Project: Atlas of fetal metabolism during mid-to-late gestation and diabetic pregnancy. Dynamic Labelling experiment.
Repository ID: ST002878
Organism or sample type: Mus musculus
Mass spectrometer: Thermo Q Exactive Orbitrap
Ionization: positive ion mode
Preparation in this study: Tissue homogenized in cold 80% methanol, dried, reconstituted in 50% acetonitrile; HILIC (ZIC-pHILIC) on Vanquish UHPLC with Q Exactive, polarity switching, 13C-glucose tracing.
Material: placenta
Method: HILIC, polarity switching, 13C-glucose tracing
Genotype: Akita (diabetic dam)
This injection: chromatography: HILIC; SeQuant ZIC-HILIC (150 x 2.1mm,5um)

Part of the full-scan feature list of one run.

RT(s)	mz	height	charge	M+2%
1080	344.8892	2.9e3	-	-
1083	786.7795	3.7e3	-	-
1087	131.0812	3.2e3	-	-
1090	172.1689	3.3e3	-	-
1093	370.1842	2.7e3	-	-
1093	145.0967	2.6e3	-	-
1093	154.1221	2.6e3	-	-
1096	112.0756	6.1e3	-	-
1096	439.8389	4.6e3	-	-
1096	394.8750	4.3e3	-	-
1096	234.0640	3.1e3	-	-
1096	253.1788	2.9e3	-	-
1096	103.0867	2.8e3	-	-
1096	313.9322	2.7e3	-	-
1096	168.1013	2.6e3	-	-
1100	209.1533	3.0e3	-	-
1100	256.0579	2.9e3	-	-
1100	252.1431	2.6e3	-	-
1103	376.8988	6.8e3	-	-
1103	298.9583	2.5e3	-	-
1106	213.0939	2.3e4	-	-
1106	118.0684	3.3e3	-	-
1106	141.1017	3.1e3	-	-
1110	228.1224	4.7e3	-	-
1110	97.0762	3.3e3	-	-
1110	187.0961	3.2e3	-	-
1110	271.2254	2.6e3	-	-
1113	556.8515	5.2e3	-	-
1113	102.1278	2.8e3	-	-
1113	121.9660	2.6e3	-	-
1116	594.8051	3.3e3	-	-
1116	213.1100	2.5e3	-	-
1119	274.9306	3.7e3	-	-
1119	388.2521	3.4e3	-	-
1119	188.1278	3.2e3	-	-
1119	294.9169	3.0e3	-	-
1119	215.0760	2.8e3	-	-
1123	102.0131	7.1e4	-	-
1123	194.0975	6.3e3	-	-
1123	184.0726	4.3e3	-	-
1123	298.9217	3.6e3	3	-
1123	138.0658	2.8e3	-	-
1123	151.0498	2.5e3	-	-
1123	255.2306	2.4e3	-	-
1123	85.0763	2.1e3	-	-
1126	374.9018	6.4e4	-	-
1126	347.9645	3.0e3	-	-
1126	111.0917	3.0e3	-	-
1132	340.9141	3.0e3	-	-
1136	240.9295	4.3e3	-	-
1136	133.0856	3.7e3	-	-
1136	177.1269	3.6e3	-	-
1136	113.0960	3.2e3	-	-
1136	468.8523	3.1e3	-	-
1136	102.1278	2.7e3	-	-
1139	163.1152	5.0e3	-	-
1139	209.1533	3.1e3	-	-
1139	138.9629	3.1e3	-	-
1139	258.2781	3.0e3	-	-
1139	537.1634	2.8e3	-	-
1146	209.0681	1.7e4	-	-
1146	400.8813	9.4e3	-	-
1146	264.1582	3.5e3	-	-
1146	96.0639	3.3e3	-	-
1146	95.0398	2.7e3	-	-
1149	786.7794	3.4e3	-	-
1149	140.9586	3.4e3	-	-
1149	354.2086	3.3e3	-	-
1149	347.9645	2.6e3	-	-
1149	166.0857	2.5e3	-	-
1152	112.1158	3.8e3	-	-
1152	274.9583	3.0e3	-	-
1152	173.0916	2.8e3	-	-
1155	118.0683	4.2e3	-	-
1155	240.1697	3.5e3	-	-
1155	110.0964	2.7e3	-	-
1155	373.9434	2.7e3	-	-
1155	224.1268	2.4e3	-	-
1159	159.0759	3.8e3	-	-
1159	691.7896	2.9e3	-	-
1159	101.0792	2.6e3	-	-
1162	212.0738	4.6e3	-	-
1162	117.1021	4.0e3	-	-
1162	212.1168	3.4e3	-	-
1162	162.0700	2.8e3	-	-
1165	198.0003	7.4e4	-	-
1165	297.9589	2.1e4	-	-
1165	197.1164	2.9e3	-	-
1169	102.0131	8.0e4	-	-
1169	155.9898	2.2e4	-	-
1169	209.1533	3.4e3	-	-
1169	317.9411	2.9e3	-	-
1169	193.1579	2.8e3	-	-
1169	140.1065	2.7e3	-	-
1169	149.0956	2.6e3	-	-
1172	161.0496	4.6e3	-	-
1172	183.1375	3.3e3	-	-
1172	468.8522	2.7e3	-	-
1172	353.9326	2.7e3	-	-
1175	146.1171	3.2e3	-	-
1175	316.1868	2.8e3	-	-
1175	100.9791	2.7e3	-	-
1178	221.0163	1.2e4	-	-
1178	276.9399	6.2e3	-	-
1178	195.1375	4.0e3	-	-
1178	73.0652	3.4e3	-	-
1178	198.1231	3.2e3	-	-
1182	352.9198	4.3e4	-	-
1182	191.0527	4.5e3	-	-
1182	356.8902	3.8e3	-	-
1182	454.8132	3.1e3	-	-
1182	95.0397	2.7e3	-	-
1182	198.0157	2.5e3	-	-
1185	105.0699	3.1e3	-	-
1185	213.1085	3.0e3	-	-
1185	157.0603	2.6e3	-	-
1188	198.9998	4.6e3	-	-
1188	185.1168	4.3e3	-	-
1188	144.0362	2.8e3	-	-
1188	138.0910	2.7e3	-	-
1188	316.0820	2.5e3	-	-
1191	144.0425	1.5e4	-	-
1191	280.9823	8.9e3	-	-
1191	335.9433	7.1e3	-	-
1191	438.8820	5.4e3	-	-
1191	262.1233	4.2e3	-	-
1191	240.1697	3.5e3	-	-
1191	308.0898	3.4e3	-	-
1191	200.1276	3.0e3	-	-
1191	206.0663	2.9e3	-	-
1195	212.1109	7.6e3	-	-
1195	274.9307	4.5e3	-	-
1198	223.9794	4.9e3	-	-
1198	194.1364	3.2e3	-	-
1198	171.1200	3.1e3	-	-
1198	279.1000	2.8e3	-	-
1198	207.1738	2.3e3	-	-
1201	255.2305	2.7e3	-	-
1201	152.0701	2.6e3	-	-
1204	87.0443	3.6e3	-	-
1204	367.9095	3.5e3	-	-
1204	112.1080	3.4e3	-	-
1204	468.8526	3.3e3	-	-
1204	449.8993	3.2e3	-	-
1204	165.0905	3.2e3	-	-
1204	452.3194	2.7e3	-	-
1204	197.9956	2.3e3	-	-
1208	315.0784	2.5e4	-	-
1208	334.9093	1.0e4	-	-
1208	277.0938	6.3e3	-	-
1208	212.0605	5.3e3	-	-
1208	334.9594	5.1e3	-	-
1208	171.1010	5.0e3	-	-
1208	258.9659	3.7e3	-	-
1208	227.1998	2.9e3	-	-
1211	312.9431	7.3e3	-	-
1211	532.8314	3.1e3	-	-
1211	115.0865	2.4e3	-	-
1214	102.0131	8.3e4	-	-
1214	810.7375	5.3e3	-	-
1214	226.1065	4.7e3	-	-
1214	373.9436	4.0e3	-	-
1214	111.0916	3.0e3	-	-
1214	101.0791	2.6e3	-	-
1218	256.9826	1.9e4	-	-
1218	251.9772	1.2e4	-	-
1218	494.8472	1.1e4	-	-
1218	313.9405	5.3e3	-	-
1218	148.0599	3.8e3	-	-
1218	347.9646	3.4e3	-	-
1218	176.0914	3.2e3	-	-
1218	126.0659	2.8e3	-	-
1218	250.0569	2.5e3	-	-
1221	212.0806	2.0e4	-	-
1221	338.9065	1.3e4	-	-
1221	180.0022	1.3e4	-	-
1221	390.8755	9.0e3	-	-
1221	277.9564	8.6e3	-	-
1221	234.9668	8.5e3	-	-
1221	294.9298	5.8e3	-	-
1221	235.9637	5.6e3	-	-
1221	329.9539	4.9e3	-	-
1221	215.0155	4.3e3	-	-
1221	354.9168	4.1e3	-	-
1221	471.8811	4.0e3	-	-
1221	213.1228	3.8e3	-	-
1221	313.9323	3.3e3	-	-
1221	209.0593	3.2e3	-	-
1221	658.7856	3.2e3	-	-
1221	99.0806	3.1e3	-	-
1221	132.1016	3.0e3	-	-
1221	193.1218	2.5e3	-	-
1221	118.0498	2.2e3	-	-
1224	233.9667	7.7e4	-	-
1224	197.0163	5.8e4	-	-
1224	351.9359	3.2e4	-	-
1224	452.8787	2.0e4	-	-
1224	250.9932	1.2e4	-	-
1224	391.9589	2.7e3	-	-
1224	222.9624	2.7e3	-	-
1227	147.0799	6.9e3	-	-
1227	498.8460	4.8e3	-	-
1227	159.0647	3.2e3	-	-
1227	188.1750	3.1e3	-	-
1227	198.1231	3.0e3	-	-
1231	311.9436	4.3e4	-	-
1231	378.8989	2.2e4	-	-
1231	256.9326	1.3e4	-	-
1231	572.8244	7.0e3	-	-
1231	278.9401	5.8e3	-	-
1231	234.0885	4.3e3	-	-
1231	206.0887	3.8e3	-	-
1231	393.9044	3.5e3	-	-
1231	140.1066	2.8e3	-	-
1231	231.1334	2.7e3	-	-
1234	102.0131	8.2e4	-	-
1234	199.9798	1.1e4	-	-
1234	212.0773	9.7e3	-	-
1234	154.0858	9.6e3	-	-
1234	275.9425	7.6e3	-	-
1234	394.8885	6.2e3	-	-
1234	454.8544	5.2e3	-	-
1234	496.8679	5.1e3	-	-
1234	368.8936	4.2e3	-	-
1234	410.0162	4.0e3	-	-
1234	294.9171	3.7e3	-	-
1234	180.1012	3.6e3	-	-
1234	573.8181	3.6e3	-	-
1234	209.1534	3.4e3	-	-
1234	175.9971	3.2e3	-	-
1237	453.8696	9.9e3	-	-
1237	545.9963	6.7e3	-	-
1237	346.9804	6.1e3	-	-
1237	290.9168	4.9e3	-	-
1237	121.0267	4.8e3	-	-
1237	569.9536	4.2e3	-	-
1237	188.0913	3.0e3	-	-
1237	567.9779	2.4e3	-	-
1240	174.0004	7.6e4	-	-
1240	179.9898	2.1e4	-	-
1240	274.9929	1.8e4	-	-
1240	317.9327	4.6e3	-	-
1240	275.9224	4.3e3	-	-
1240	169.1330	4.2e3	-	-
1240	137.0245	4.1e3	-	-
1240	314.1779	3.9e3	-	-
1240	786.7798	3.6e3	-	-
1240	516.8568	3.4e3	-	-
1240	113.0960	2.9e3	-	-
1244	261.1199	3.1e4	-	-
1244	300.9214	7.6e3	-	-
1244	216.9528	7.0e3	-	-
1244	112.0757	6.7e3	-	-
1244	431.8889	5.4e3	-	-
1244	379.8985	4.2e3	-	-
1244	472.8651	3.3e3	-	-
1244	169.0966	2.9e3	-	-
1244	171.1200	2.9e3	-	-
1247	257.9666	2.9e4	-	-
1247	293.9330	1.7e4	-	-
1247	554.8131	9.7e3	-	-
1247	212.0706	5.4e3	-	-
1247	356.8903	3.3e3	-	-
1247	223.0954	2.5e3	-	-
1247	215.0761	2.5e3	-	-
1250	212.0745	6.6e3	-	-
1250	240.1697	3.5e3	-	-
1250	376.9270	3.4e3	-	-
1250	216.0943	3.4e3	-	-
1250	206.0243	3.2e3	-	-
1254	212.1111	9.2e3	-	-
1254	234.0882	4.8e3	-	-
1254	264.1582	4.4e3	-	-
1254	687.9229	4.2e3	-	-
1254	542.8128	3.6e3	-	-
1254	199.0956	3.4e3	-	-
1254	274.9583	3.0e3	-	-
1257	162.1120	6.8e4	-	-
1257	132.0764	1.2e4	-	-
1257	260.9422	6.2e3	-	-
1257	293.0967	6.1e3	-	-
1257	187.1070	3.8e3	-	-
1257	187.0706	2.8e3	-	-
1260	174.9844	1.1e4	-	-
1260	112.0753	6.9e3	-	-
1264	234.9507	8.4e3	-	-
1264	157.0854	6.5e3	-	-
1264	94.0653	4.3e3	-	-
1264	160.9664	4.2e3	-	-
1264	213.1096	3.5e3	-	-
1264	446.1659	3.3e3	-	-
1264	184.0726	3.3e3	-	-
1264	168.1014	3.2e3	-	-
1267	120.1018	3.4e4	-	-
1267	126.0547	4.6e3	-	-
1267	153.1017	4.4e3	-	-
1267	316.9115	3.9e3	-	-
1270	200.1276	3.0e3	-	-
1270	140.1066	2.9e3	-	-
1270	96.0639	2.5e3	-	-
1274	254.0625	6.7e3	-	-
1274	215.1018	6.1e3	-	-
1274	313.9819	5.6e3	-	-
1274	124.1119	4.4e3	-	-
1274	278.9019	3.8e3	-	-
1274	259.9635	3.6e3	-	-
1274	663.9648	3.5e3	-	-
1274	238.1788	3.0e3	-	-
1274	85.0399	2.9e3	-	-
1277	215.0936	2.6e4	-	-
1277	153.0654	4.3e3	-	-
1277	396.9142	4.2e3	-	-
1277	461.1364	3.4e3	-	-
1277	117.1021	3.3e3	-	-
1277	271.1423	3.2e3	-	-
1277	594.8051	3.0e3	-	-
1280	145.0184	5.9e4	-	-
1280	212.1049	4.8e4	-	-
1280	538.8370	5.5e3	-	-
1280	157.1219	5.0e3	-	-
1280	177.1270	4.3e3	-	-
1280	188.1279	3.7e3	-	-
1280	84.0811	3.3e3	-	-
1280	157.0604	3.2e3	-	-
1283	120.1018	4.0e4	-	-
1283	155.9898	2.8e4	-	-
1283	251.0535	1.2e4	-	-
1283	375.9021	9.6e3	-	-
1283	212.1140	7.1e3	-	-
1283	152.0701	3.3e3	-	-
1283	103.0867	3.0e3	-	-
1286	219.9821	1.5e4	-	-
1286	188.0239	8.3e3	-	-
1286	690.7936	7.5e3	-	-
1286	212.1275	6.7e3	-	-
1286	476.8358	4.4e3	-	-
1286	108.0444	4.2e3	-	-
1286	356.8905	3.9e3	-	-
1286	418.8913	3.6e3	-	-
1286	111.0917	2.8e3	-	-
1286	317.9328	2.8e3	-	-
1286	392.2857	2.6e3	-	-
1290	274.9430	6.8e4	-	-
1290	212.0806	1.9e4	-	-
1290	154.0438	5.0e3	-	-
1290	96.0446	4.0e3	-	-
1293	241.1536	4.2e4	-	-
1293	212.0861	4.1e4	-	-
1293	240.1413	1.8e4	-	-
1293	312.8986	6.0e3	-	-
1293	156.0022	5.5e3	-	-
1293	315.9277	4.2e3	-	-
1293	352.9362	4.2e3	-	-
1293	421.1714	3.7e3	-	-
1293	354.9170	3.5e3	-	-
1293	394.8754	3.4e3	-	-
1296	212.1080	1.7e4	-	-
1296	196.0799	1.5e4	-	-
1296	252.0477	1.2e4	-	-
1296	167.1062	7.8e3	-	-
1296	222.9950	6.1e3	-	-
1296	138.0546	6.1e3	-	-
1296	124.0966	5.8e3	-	-
1296	128.0816	4.3e3	-	-
1296	139.0862	4.1e3	-	-
1296	102.1279	2.8e3	-	-
1299	219.1736	1.4e4	-	-
1299	156.9863	1.4e4	-	-
1299	156.9739	7.3e3	-	-
1299	262.1426	4.9e3	-	-
1299	187.0961	3.2e3	-	-
1299	194.1364	3.1e3	-	-
1299	354.2086	3.0e3	-	-
1299	209.1535	2.9e3	-	-
1299	279.0999	2.7e3	-	-
1303	96.0237	1.8e4	-	-
1303	220.1812	6.2e3	-	-
1303	199.9966	5.9e3	-	-
1303	151.0749	4.2e3	-	-
1303	101.0791	3.5e3	-	-
1303	148.0964	3.4e3	-	-
1303	206.0664	3.0e3	-	-
1303	120.0555	2.9e3	-	-
1303	174.1119	2.9e3	-	-
1303	255.2306	2.8e3	-	-
1303	182.1171	2.7e3	-	-
1303	188.0913	2.5e3	-	-
1303	201.1226	2.3e3	-	-
1306	175.0895	5.9e3	-	-
1306	195.1376	3.4e3	-	-
1306	174.0129	3.1e3	-	-
1306	198.1231	2.9e3	-	-
1306	162.0700	2.6e3	-	-
1309	423.1810	8.6e3	-	-
1309	100.0394	6.9e3	-	-
1309	217.0057	5.8e3	-	-
1309	656.2493	5.0e3	-	-
1309	344.2264	3.6e3	-	-
1309	168.1014	3.1e3	-	-
1313	445.1630	2.0e4	-	-
